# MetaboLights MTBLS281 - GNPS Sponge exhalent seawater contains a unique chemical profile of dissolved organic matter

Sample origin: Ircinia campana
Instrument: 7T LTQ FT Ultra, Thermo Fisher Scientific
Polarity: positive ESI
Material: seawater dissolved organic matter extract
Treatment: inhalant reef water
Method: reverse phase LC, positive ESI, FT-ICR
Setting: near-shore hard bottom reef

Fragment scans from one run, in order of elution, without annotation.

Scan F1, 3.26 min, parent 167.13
strong (>30%): 110.9681 120.9730
medium (5-30%): 119.9957 124.9857 125.9387 140.0139 149.0605 150.0686
weak (<5%): 139.1564

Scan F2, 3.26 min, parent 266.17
strong (>30%): 248.0777
medium (5-30%): 137.9585 204.1088 206.1208 220.0868 222.0832 230.1157 236.0302 238.1146 249.1016
weak (<5%): 166.0790 180.1329 182.0964 193.9640 208.0861 210.0348 221.0287

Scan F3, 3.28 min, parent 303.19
strong (>30%): 285.0374 286.0664
medium (5-30%): 101.9791 129.9642 148.0388 182.0780 198.8064 215.0486 216.0069 217.9930 229.0775 242.1365 243.0128 244.0278 257.1142 258.0473 259.1109 260.0587 261.0201 267.0900 271.1391 275.1893

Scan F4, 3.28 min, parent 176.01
strong (>30%): 144.0260 158.0267
medium (5-30%): 100.8967 109.0295 115.9781 127.0312 130.0668 133.0554 134.0938 140.0369 148.0329 156.9805 158.9400
weak (<5%): 100.0119 119.9916 130.9167 132.0948 167.1193

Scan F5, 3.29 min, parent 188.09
strong (>30%): 141.9830 169.9845
medium (5-30%): 125.9821 127.9373 146.0457 153.1130 156.0513 159.9476 171.0146
weak (<5%): 83.9821 88.0536 99.9825 109.9809 129.1191 151.9227 180.1895

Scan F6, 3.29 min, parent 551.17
strong (>30%): 533.1693
medium (5-30%): 505.0719 506.1701 507.1874 515.0584 532.1632 534.0907
weak (<5%): 488.2358 489.1666

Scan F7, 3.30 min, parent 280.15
strong (>30%): 262.0657
medium (5-30%): 133.9353 206.0258 220.0376 234.0421 236.0338 244.0763 252.1863 263.0136
weak (<5%): 164.0722 166.0170 192.0160 194.1426 216.0607 218.1514 219.0182 221.0546 235.0469 248.0472

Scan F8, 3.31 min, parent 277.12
strong (>30%): 233.0662 259.0580 260.0188
medium (5-30%): 204.1585 213.1050 215.2435 216.0215 217.0053 218.2486 219.1229 231.0003 232.1485 235.1204 241.0275 245.2067 249.1300
weak (<5%): 174.2036 191.1476 192.1473 203.1602 205.1272 234.1253

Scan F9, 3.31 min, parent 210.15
strong (>30%): 192.0256 210.1537
medium (5-30%): 150.0230 150.9191 164.1606 166.0645 168.0145 182.0734 193.0946
weak (<5%): 84.0435 120.9978 121.9508 136.1458 138.0459 147.0503 149.0095 153.9419 167.1875 169.0536 174.1601 175.1678 195.0549

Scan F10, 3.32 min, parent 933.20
strong (>30%): 755.2277 821.3281 845.6311 870.1581 901.4778 914.1624 915.1662
medium (5-30%): 383.9074 475.8265 533.4442 549.1637 747.9849 769.9439 802.4495 813.0634 826.4553 827.1783 843.5748 851.4116 888.4600 897.1335 905.5014

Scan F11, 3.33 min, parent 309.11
strong (>30%): 291.1374
medium (5-30%): 247.0587 263.0937 264.1513 265.1599 273.0316 290.1455 292.0285
weak (<5%): 136.9281 246.1426 248.1687 249.1238 280.1079 281.0604

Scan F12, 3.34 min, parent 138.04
strong (>30%): 95.8788 109.9187 119.9013 138.0418
medium (5-30%): 81.9514 95.0525 97.0063 111.1253 120.9679
weak (<5%): 129.1228

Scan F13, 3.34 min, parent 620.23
strong (>30%): 601.9095 603.1586
medium (5-30%): 378.4365 522.3035 534.1332 540.0381 553.3842 558.2936 559.4299 568.9075 573.9946 575.3285 576.3295 577.2432 584.0748 592.0460 602.5021 610.8877
weak (<5%): 443.2808 485.0833 566.9996 586.6811

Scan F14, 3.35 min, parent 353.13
strong (>30%): 335.0914
medium (5-30%): 291.1983 307.0906 309.1283 317.0327 334.1414 336.0441
weak (<5%): 293.1574 308.1152 310.1137 325.0963 343.8134

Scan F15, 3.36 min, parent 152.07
strong (>30%): 109.9401 134.0003
medium (5-30%): 82.9566 95.8737 106.9600 108.9976 110.9392 124.0000 124.9862 134.9416
weak (<5%): 89.9679 93.9141 123.0589 128.0434 137.9796

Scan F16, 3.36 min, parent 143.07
strong (>30%): 101.9838 124.9223
medium (5-30%): 70.9089 82.9668 86.9757 97.0451 99.9294 100.8779 110.9555 115.0104 126.0670 134.1286
weak (<5%): 97.8901 113.0194

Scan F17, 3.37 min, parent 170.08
strong (>30%): 128.0331 142.0334 152.0396
medium (5-30%): 98.0468 108.9635 109.9617 111.0440 123.9808 124.9910 126.0531 126.9726 153.0932 161.0325
weak (<5%): 111.9883 134.9813 138.0174

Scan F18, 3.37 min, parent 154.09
strong (>30%): 111.9035 121.9101 125.9636 135.8952 136.9764
medium (5-30%): 72.0374 80.9398 83.9487 96.0418 97.9935 108.9427 111.0211 112.9529 126.9666
weak (<5%): 85.0101 108.1089 109.9158 125.0115

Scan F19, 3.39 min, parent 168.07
strong (>30%): 125.9149 149.9753
medium (5-30%): 123.9846 139.9281 151.0147
weak (<5%): 109.0441 111.9486 122.0444

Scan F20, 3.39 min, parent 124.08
strong (>30%): 82.9060 95.9047 97.0100
medium (5-30%): 67.9297 82.0824 105.8816 107.0107

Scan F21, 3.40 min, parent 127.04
strong (>30%): 108.9434
medium (5-30%): 81.0071 82.9752 84.9492 99.0752 99.9365 109.9928
weak (<5%): 70.9974 84.0372 85.9473 97.0081

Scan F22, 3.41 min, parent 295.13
strong (>30%): 277.0680
medium (5-30%): 231.1015 233.1282 234.0800 235.0922 248.1013 249.0132 250.1409 251.0130 259.1212 267.1892 276.1620 278.0387
weak (<5%): 205.1899 207.9584 216.2166 221.1687 231.9601

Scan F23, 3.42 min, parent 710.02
strong (>30%): 691.2371 692.0799
medium (5-30%): 329.0226 382.9633 385.2716 430.1862 435.2404 471.1324 595.8894 622.3023 637.0630 644.9313 646.9391 650.1572 655.0778 665.2570 666.1863 673.2637 674.2131 676.2043 690.5612 693.1972

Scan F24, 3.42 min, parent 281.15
strong (>30%): 263.0379
medium (5-30%): 121.9231 123.0137 164.9537 219.0394 221.0397 235.0884 237.0873 245.0654 262.1154 264.0736
weak (<5%): 220.0202 236.0269 253.0293

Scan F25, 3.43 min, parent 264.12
strong (>30%): 245.9923
medium (5-30%): 177.9830 202.1053 204.1322 206.1745 218.0745 220.0259 228.1754 236.1247 247.2509
weak (<5%): 190.0975 200.1015 205.1426 219.0889 222.1180

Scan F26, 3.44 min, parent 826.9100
strong (>30%): 808.0460
medium (5-30%): 345.0448 349.1703 397.0761 404.2166 518.1298 603.7719 618.3161 656.9596 664.3887 696.9738 702.9865 721.7322 737.7968 747.1019 773.1025 781.2461 782.2934 786.2596 808.8006 809.3209 810.2445

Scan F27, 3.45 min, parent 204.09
strong (>30%): 125.9693 185.9525
medium (5-30%): 137.9914 143.9485 154.0598 158.0886 161.9825 167.9774 172.1176 176.1875 187.0964 195.0836
weak (<5%): 160.0563 161.1918 189.2171

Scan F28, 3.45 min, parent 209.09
strong (>30%): 190.9919 192.0060
medium (5-30%): 149.1313 150.1299 151.1952 162.9894 164.1116 165.1094 167.0207 181.1771
weak (<5%): 139.1217 165.9718 173.0050

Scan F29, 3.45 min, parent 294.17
strong (>30%): 276.1433
medium (5-30%): 232.1221 233.1791 234.1203 248.1279 249.1470 250.1421 258.0930 266.1326 277.0642
weak (<5%): 190.0607 192.1411 206.0288 208.1619 220.0381 230.1848 235.0794 236.1639 252.1529

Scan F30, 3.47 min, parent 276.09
strong (>30%): 230.0818 257.9833 259.1358
medium (5-30%): 185.9791 198.0890 202.0866 212.0739 214.1483 216.1784 218.2327 231.0674 232.0653 234.0227 240.1698 244.0398 245.8210 248.1754 257.2007
weak (<5%): 178.2102 188.1534 203.2030 254.8250

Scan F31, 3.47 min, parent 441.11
strong (>30%): 422.2007 423.1232
medium (5-30%): 378.1156 379.2386 380.1442 395.0131 396.1721 397.2820 404.9969 424.0525
weak (<5%): 377.1124

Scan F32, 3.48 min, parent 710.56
strong (>30%): 674.8221 692.1588 692.9538
medium (5-30%): 446.4455 506.2064 507.0244 537.2742 612.4712 631.5406 638.8766 648.2776 655.6276 656.3018 664.2061 665.3242 666.2725 667.1735 673.9173 689.1631 690.2099 693.4605 701.7674

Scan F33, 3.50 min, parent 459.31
strong (>30%): 441.0558 442.0776
medium (5-30%): 397.0865 413.0033 415.1048 423.1419 424.0107
weak (<5%): 378.1365 395.1059 397.9655 405.0796 414.0618 416.1161 428.1833 443.3515 449.8091

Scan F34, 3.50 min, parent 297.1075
strong (>30%): 278.1102 279.0590
medium (5-30%): 235.0049 236.0880 237.1287 250.1250 251.0406 252.0511 253.0851 254.0435 261.0285 280.0525
weak (<5%): 210.0461 218.0767 234.1035 238.1804 255.1347 265.0868 269.0150

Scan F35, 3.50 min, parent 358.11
strong (>30%): 340.1297
medium (5-30%): 296.2049 298.1623 311.1836 312.0789 313.0554 314.0977 322.0440 339.1420 341.0411
weak (<5%): 172.0369 278.1795 294.1207 297.1359 299.0427 304.0699 330.1556 349.1573

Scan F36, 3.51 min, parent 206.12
strong (>30%): 188.0927
medium (5-30%): 146.0705 147.0874 159.9939 161.9978 164.0610 174.2132 178.0467 188.9743 197.1805
weak (<5%): 148.0021 150.0966 161.0481 169.9840 177.1172 191.1691

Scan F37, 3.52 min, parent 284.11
strong (>30%): 238.1019 266.0665
medium (5-30%): 174.8966 193.1107 222.0474 224.0658 236.9694 238.9836 240.1038 248.0232 265.1407 267.0719
weak (<5%): 170.0290 180.1325 184.0013 202.0482 210.1237 219.9834 223.0890 247.1665 248.8985 254.0286

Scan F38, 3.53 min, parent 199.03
strong (>30%): 82.8951 180.9874
medium (5-30%): 68.9410 69.8947 80.9138 94.9332 97.0503 99.0592 111.0571 116.0418 121.0260 124.1477 125.0392 135.0879 139.0454 153.1310 156.9349 157.9417 163.1790 171.1331 180.1586 182.0497

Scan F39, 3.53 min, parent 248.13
strong (>30%): 203.0168 230.1106
medium (5-30%): 162.0117 186.0683 188.0037 202.0744 204.0036 206.2256 212.0977 216.1130 218.1452 219.1352 220.0469 231.0036 233.1411
weak (<5%): 159.9662 161.1205 176.0513 189.0171 229.1067 232.1995

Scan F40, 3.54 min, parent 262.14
strong (>30%): 244.1210
medium (5-30%): 188.1282 200.1031 202.0405 203.1409 216.0188 217.1490 218.1279 220.0679 226.0573 245.0811
weak (<5%): 190.0457 198.1154 204.1569 206.0902 247.1003

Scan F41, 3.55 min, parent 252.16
strong (>30%): 234.0513
medium (5-30%): 192.1874 206.0978 208.0493 235.0779
weak (<5%): 166.1609 180.0627 207.1430 216.0836 224.0279

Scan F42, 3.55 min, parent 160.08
strong (>30%): 142.0099 160.0766
medium (5-30%): 75.0973 99.9916 102.0290 114.0909 117.8704 128.0479 131.9639 143.0780
weak (<5%): 84.0427 87.8893 96.8536 98.1001 98.9012 108.9355 110.0861

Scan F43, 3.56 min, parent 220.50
strong (>30%): 202.0298 203.0103
medium (5-30%): 136.1005 146.0342 159.9843 161.0341 161.9357 163.0563 169.9317 174.1254 175.0356 176.0422 177.0549 178.1515 179.0480 187.9716 189.1280 191.1400 192.1207 193.1199 204.2437 204.9325

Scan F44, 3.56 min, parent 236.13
strong (>30%): 218.0368
medium (5-30%): 162.2096 164.1145 174.1470 176.0577 177.0518 190.1646 191.2079 192.0751 194.1290 200.2134 208.1323 219.1029 221.1014
weak (<5%): 150.1537 177.9889 179.1466 204.2079 206.1288

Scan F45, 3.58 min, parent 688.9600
strong (>30%): 670.1711 671.1024
medium (5-30%): 380.1729 464.1482 487.5030 518.9775 536.2823 580.9686 589.0233 593.0851 597.7533 616.2261 625.3295 626.3306 627.1345 628.1993 635.0265 643.9739 644.8108 653.3042 658.3901 679.5910

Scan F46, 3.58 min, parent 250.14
strong (>30%): 232.0607
medium (5-30%): 164.0805 188.1652 190.0819 204.1368 205.0660 206.0751 214.1603 222.1597 231.0915 233.0755
weak (<5%): 147.9493 163.1336 176.1761 191.0081 192.0441 207.1209 208.0958

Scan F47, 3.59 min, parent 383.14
strong (>30%): 365.0964
medium (5-30%): 321.1120 337.0702 339.1544 347.1504 366.1826
weak (<5%): 319.0729 323.0612 338.1871 348.1287 355.2219

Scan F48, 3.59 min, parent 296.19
strong (>30%): 278.1168
medium (5-30%): 234.0645 236.0466 250.0890 251.0092 252.0967 259.9945 268.1936 279.0645
weak (<5%): 237.1279 254.0785 260.8820 277.1461

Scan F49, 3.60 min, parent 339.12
strong (>30%): 321.0268
medium (5-30%): 277.1278 279.1530 293.1309 294.1736 295.1536 303.0832 311.2040 320.2093 322.0415
weak (<5%): 276.2146 277.9443

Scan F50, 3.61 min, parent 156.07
strong (>30%): 113.9678 137.9768
medium (5-30%): 95.8979 109.9562 112.9697 124.1615 127.9907 139.0476
weak (<5%): 96.9514 100.0627 110.9511 111.9287 126.1408

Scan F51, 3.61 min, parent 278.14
strong (>30%): 260.1226
medium (5-30%): 188.0670 190.1257 192.1549 216.0584 217.9814 232.0820 233.0870 234.1571 242.1095 250.1890 261.0471
weak (<5%): 174.1972 191.0666 206.0300 219.0659 220.0562 227.9981 236.2247 243.0913 246.0682 263.1933

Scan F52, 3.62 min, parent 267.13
strong (>30%): 249.0753
medium (5-30%): 205.1335 207.0907 221.0457 223.1345 249.9726
weak (<5%): 186.9931 193.1081 208.2644 231.0308 239.1768 257.9655

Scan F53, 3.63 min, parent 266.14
strong (>30%): 248.0511
medium (5-30%): 164.0564 180.0601 206.0578 220.0936 222.1390 230.1100 238.2122 249.2025
weak (<5%): 162.0728 178.1150 192.1359 204.1204 224.0338

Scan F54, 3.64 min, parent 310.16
strong (>30%): 292.1179
medium (5-30%): 248.2851 250.1340 251.1423 264.0888 265.1259 266.1642 274.1078 282.2048 291.2098 293.0729
weak (<5%): 178.0642 222.1139 246.1032 268.1313 278.0688

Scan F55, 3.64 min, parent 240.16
strong (>30%): 222.0270
medium (5-30%): 166.0917 180.0676 194.0692 195.0773 196.1255 204.1436 212.1049 223.0454
weak (<5%): 168.2131 182.1239 198.0004 207.9929

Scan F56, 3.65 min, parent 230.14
strong (>30%): 162.0570
medium (5-30%): 156.0277 170.0395 184.1096 212.0499 213.0737
weak (<5%): 194.0697

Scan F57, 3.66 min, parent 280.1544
strong (>30%): 262.0829
medium (5-30%): 192.0819 216.0534 218.0836 220.0675 234.0896 236.0691 244.0605 248.0667 252.2121 263.0903
weak (<5%): 175.0145 193.1978 206.0539 208.1034 216.9824 222.1549 230.2550 237.1103 244.9999

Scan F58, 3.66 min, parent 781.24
strong (>30%): 763.0041
medium (5-30%): 379.9515 381.1497 455.0156 704.9497 709.0056 719.1037 720.1516 735.0775 736.7613 737.2616 744.9418 746.1925 763.7869
weak (<5%): 354.1037 425.1957 438.8954 473.6616 569.1384 683.0650 714.8027 771.8666

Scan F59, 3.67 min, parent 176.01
strong (>30%): 129.9636 157.9958
medium (5-30%): 131.0461 133.1440 133.9480 140.0257 144.0995 144.9168 147.0514 148.1454 158.9456
weak (<5%): 137.1199 161.0408

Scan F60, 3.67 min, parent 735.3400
strong (>30%): 717.0564
medium (5-30%): 351.1388 395.1305 399.0597 461.0823 493.1168 519.2295 579.1602 584.8500 594.2179 600.3268 645.2635 651.1415 673.4585 683.3220 690.2904 690.8037 691.3405 698.7635 699.3356 717.9952 725.5740
